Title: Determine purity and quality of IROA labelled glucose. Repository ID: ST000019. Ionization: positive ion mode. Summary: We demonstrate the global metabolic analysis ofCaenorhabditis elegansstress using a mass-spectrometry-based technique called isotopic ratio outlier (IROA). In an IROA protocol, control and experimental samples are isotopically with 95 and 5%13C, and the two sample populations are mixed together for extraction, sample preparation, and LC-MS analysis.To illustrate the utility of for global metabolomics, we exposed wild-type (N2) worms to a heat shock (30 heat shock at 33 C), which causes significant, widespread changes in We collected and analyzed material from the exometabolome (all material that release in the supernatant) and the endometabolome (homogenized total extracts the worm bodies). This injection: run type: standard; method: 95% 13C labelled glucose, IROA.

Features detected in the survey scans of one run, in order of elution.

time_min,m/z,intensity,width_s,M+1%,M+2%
2.50,116.107,1.6e5,5,-,-
2.51,118.943,7.1e5,119,-,-
2.51,136.953,3.9e5,77,-,-
2.51,133.064,3.1e5,4,-,-
2.51,199.180,1.8e5,9,-,-
2.51,153.956,1.5e5,6,-,-
2.52,205.195,1.5e5,4,-,-
2.52,519.139,2.0e5,12,-,-
2.53,163.054,1.9e5,2,-,-
2.54,168.096,1.6e5,6,-,-
2.54,116.534,2.5e5,85,-,-
2.54,114.965,2.2e5,24,-,-
2.54,197.075,1.7e5,2,-,-
2.54,249.185,1.7e5,3,-,-
2.54,152.115,1.6e5,5,-,-
2.55,149.060,2.1e5,14,-,-
2.55,155.994,2.0e5,29,-,-
2.55,90.092,1.7e5,14,-,-
2.55,186.185,1.7e5,10,-,-
2.55,202.116,1.6e5,5,-,-
2.55,162.105,8.0e5,4,-,-
2.55,133.064,3.4e5,3,-,-
2.55,161.102,2.8e5,4,-,-
2.55,150.527,1.9e5,8,-,-
2.55,120.981,1.6e5,3,-,-
2.55,102.049,1.5e5,3,-,-
2.56,141.964,2.4e5,3,-,-
2.56,140.082,1.5e5,2,-,-
2.56,126.990,1.7e5,12,-,-
2.57,88.024,2.0e6,8,-,-
2.57,199.206,1.9e5,9,-,-
2.57,83.038,1.5e5,3,-,-
2.57,107.951,3.5e5,132,-,-
2.57,146.063,2.9e5,16,-,-
2.57,102.055,1.9e5,5,-,-
2.57,171.085,1.7e5,8,-,-
2.58,97.008,2.3e5,45,-,-
2.58,163.035,2.2e5,7,-,-
2.58,116.107,1.6e5,3,-,-
2.58,163.054,1.6e5,3,-,-
2.58,195.034,1.8e5,5,-,-
2.59,151.050,2.2e5,14,-,-
2.59,132.517,2.0e5,13,-,-
2.59,147.080,1.9e5,17,-,-
2.60,133.064,3.3e5,2,-,-
2.60,141.964,2.5e5,6,-,-
2.60,270.040,1.7e5,2,-,-
2.60,129.102,1.7e5,7,-,-
2.60,102.049,1.5e5,3,-,-
2.60,96.531,2.0e5,7,-,-
2.60,133.086,2.0e5,5,-,-
2.61,151.096,1.4e6,5,-,-
2.61,151.065,2.2e5,3,-,-
2.61,84.045,2.1e5,3,-,-
2.61,168.123,1.7e5,2,-,-
2.62,184.486,4.3e5,31,-,-
2.62,136.073,1.9e5,4,-,-
2.62,199.180,1.9e5,1,-,-
2.62,153.058,1.7e5,17,-,-
2.62,75.036,1.5e5,2,-,-
2.62,158.977,1.5e5,3,-,-
2.63,133.064,3.5e5,4,-,-
2.63,94.066,1.6e5,4,-,-
2.63,171.084,1.9e5,4,-,-
2.63,195.034,1.6e5,4,-,-
2.64,83.050,2.0e5,27,-,-
2.64,712.235,1.9e5,5,-,-
2.64,209.153,1.7e5,1,-,-
2.64,141.941,1.6e5,3,-,-
2.64,133.044,1.5e5,3,-,-
2.65,150.527,2.1e5,4,-,-
2.65,236.222,1.6e5,6,-,-
2.66,99.034,2.5e5,6,-,-
2.66,181.080,1.6e5,3,-,-
2.66,202.116,1.8e5,3,-,-
2.66,85.029,1.6e5,5,-,-
2.67,142.009,1.8e5,7,-,-
2.67,143.997,1.4e6,191,-,-
2.67,201.008,1.8e5,3,-,-
2.67,117.935,1.7e5,7,-,-
2.68,148.977,2.4e6,180,-,-
2.68,81.015,2.2e5,39,-,-
2.68,163.035,2.0e5,4,-,-
2.68,164.115,1.8e5,8,-,-
2.68,299.126,1.5e5,4,-,-
2.68,176.972,1.2e6,174,-,-
2.68,141.964,2.7e5,4,-,-
2.68,638.216,2.0e5,16,-,-
2.68,100.983,1.8e5,6,-,-
2.68,112.018,1.6e5,4,-,-
2.69,185.154,2.1e5,4,-,-
2.69,187.964,1.5e5,5,-,-
2.70,208.944,1.6e5,3,-,-
2.70,185.989,2.5e5,77,-,-
2.71,97.065,2.5e5,45,-,-
2.71,190.993,1.9e5,6,-,-
2.71,202.988,1.8e5,4,-,-
2.71,201.928,1.8e5,3,-,-
2.71,126.990,1.6e5,6,-,-
2.72,178.002,1.7e5,6,-,-
